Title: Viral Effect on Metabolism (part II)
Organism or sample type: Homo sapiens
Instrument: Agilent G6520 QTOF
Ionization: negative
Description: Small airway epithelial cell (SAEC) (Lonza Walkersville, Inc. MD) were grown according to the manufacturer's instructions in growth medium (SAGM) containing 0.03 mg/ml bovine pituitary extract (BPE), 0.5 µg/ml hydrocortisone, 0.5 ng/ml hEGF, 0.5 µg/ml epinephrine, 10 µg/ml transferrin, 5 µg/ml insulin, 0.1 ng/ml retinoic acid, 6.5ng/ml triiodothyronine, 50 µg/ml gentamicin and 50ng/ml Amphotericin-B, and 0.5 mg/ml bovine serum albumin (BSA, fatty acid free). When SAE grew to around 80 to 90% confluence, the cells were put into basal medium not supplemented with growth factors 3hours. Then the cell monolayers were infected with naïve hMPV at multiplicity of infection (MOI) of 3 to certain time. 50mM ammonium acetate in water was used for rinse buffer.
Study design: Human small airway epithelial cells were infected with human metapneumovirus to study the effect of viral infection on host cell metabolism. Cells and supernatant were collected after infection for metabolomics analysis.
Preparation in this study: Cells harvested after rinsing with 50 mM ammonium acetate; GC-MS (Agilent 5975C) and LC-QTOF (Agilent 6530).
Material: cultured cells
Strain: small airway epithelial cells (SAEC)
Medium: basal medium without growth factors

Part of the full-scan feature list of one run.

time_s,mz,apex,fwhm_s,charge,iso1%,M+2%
162,389.158,2.8e3,7,-,-,-
162,444.971,2.4e3,53,-,-,-
162,561.379,1.2e3,6,-,-,-
163,694.955,2.9e3,16,-,-,-
163,727.188,2.1e3,61,-,-,-
163,368.111,1.2e3,12,-,-,-
163,165.022,1.1e3,8,-,-,-
163,275.104,1.1e3,15,-,-,-
164,381.076,1.6e3,20,-,-,-
164,564.400,1.6e3,10,1,47,-
165,644.959,3.4e3,9,-,-,-
165,394.975,2.2e3,55,-,-,-
165,713.508,1.5e3,8,-,-,-
165,580.962,1.2e3,11,-,-,-
167,423.108,3.4e3,64,1,21,-
167,685.480,1.9e3,9,-,-,-
167,660.481,1.1e3,8,-,-,-
168,594.962,3.0e3,34,-,-,-
168,506.289,3.0e3,8,1,34,-
168,225.080,2.6e3,140,-,-,-
168,1141.663,1.7e3,8,1,47,-
168,1139.654,1.4e3,9,1,55,-
168,818.562,1.2e3,7,-,-,-
168,1137.632,1.2e3,9,1,66,-
168,131.032,1.2e3,22,-,-,-
168,562.385,1.1e3,12,-,-,-
169,530.966,1.4e3,39,-,-,-
169,388.815,1.1e3,73,-,-,-
169,787.539,1.0e3,9,-,-,-
169,386.819,1.0e3,12,-,-,-
170,759.519,2.0e3,9,-,-,-
170,765.476,1.2e3,7,-,-,-
170,785.526,1.1e3,9,-,-,-
171,1087.620,3.3e3,10,1,56,-
171,1113.632,2.5e3,9,1,67,-
172,330.979,3.5e3,50,-,-,-
172,497.313,3.4e3,8,1,39,-
172,544.965,3.0e3,32,-,-,-
172,480.969,2.0e3,28,-,-,-
172,194.988,1.2e3,17,-,-,-
